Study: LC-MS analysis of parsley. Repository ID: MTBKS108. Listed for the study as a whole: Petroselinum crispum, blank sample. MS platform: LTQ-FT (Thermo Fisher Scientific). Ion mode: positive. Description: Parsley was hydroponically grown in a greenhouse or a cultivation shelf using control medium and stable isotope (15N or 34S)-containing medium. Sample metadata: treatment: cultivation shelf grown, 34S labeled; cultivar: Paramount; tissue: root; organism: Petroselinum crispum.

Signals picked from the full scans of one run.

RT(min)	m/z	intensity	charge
37.72	316.1012	1.9e4	-
37.72	321.0810	1.6e4	-
37.83	714.2813	1.5e5	1
37.83	783.2323	1.1e5	1
37.83	679.2437	4.0e4	-
37.83	818.2703	3.8e4	-
37.83	487.1645	2.3e4	-
37.83	719.2312	1.4e4	-
37.87	567.1961	1.7e4	-
37.93	405.1181	2.2e4	-
37.93	633.2239	2.0e4	-
37.93	704.2549	2.0e4	-
37.93	524.2382	1.9e4	-
37.93	601.1782	1.8e4	-
38.01	566.2075	5.8e4	-
38.01	447.1591	3.1e4	-
38.01	334.1398	2.1e4	-
38.01	433.1676	1.7e4	-
38.01	452.2120	1.6e4	-
38.09	380.1910	5.6e4	-
38.09	535.1785	2.7e4	-
38.09	427.1226	2.1e4	-
38.09	433.1715	2.1e4	-
38.09	765.2423	1.3e4	-
38.09	563.8342	1.3e4	-
38.16	915.3495	7.6e4	1
38.16	500.2971	3.5e4	-
38.16	519.2085	1.2e4	-
38.20	570.2178	9.9e4	-
38.20	373.1276	8.0e4	1
38.20	343.1383	7.2e4	1
38.20	505.1916	6.0e4	1
38.20	561.1909	3.2e4	-
38.20	485.1648	1.8e4	-
38.20	782.2706	1.8e4	-
38.20	559.1102	1.6e4	-
38.26	851.4120	7.4e4	1
38.26	558.1018	1.5e4	-
38.35	757.2179	6.6e4	1
38.35	441.2330	4.4e4	-
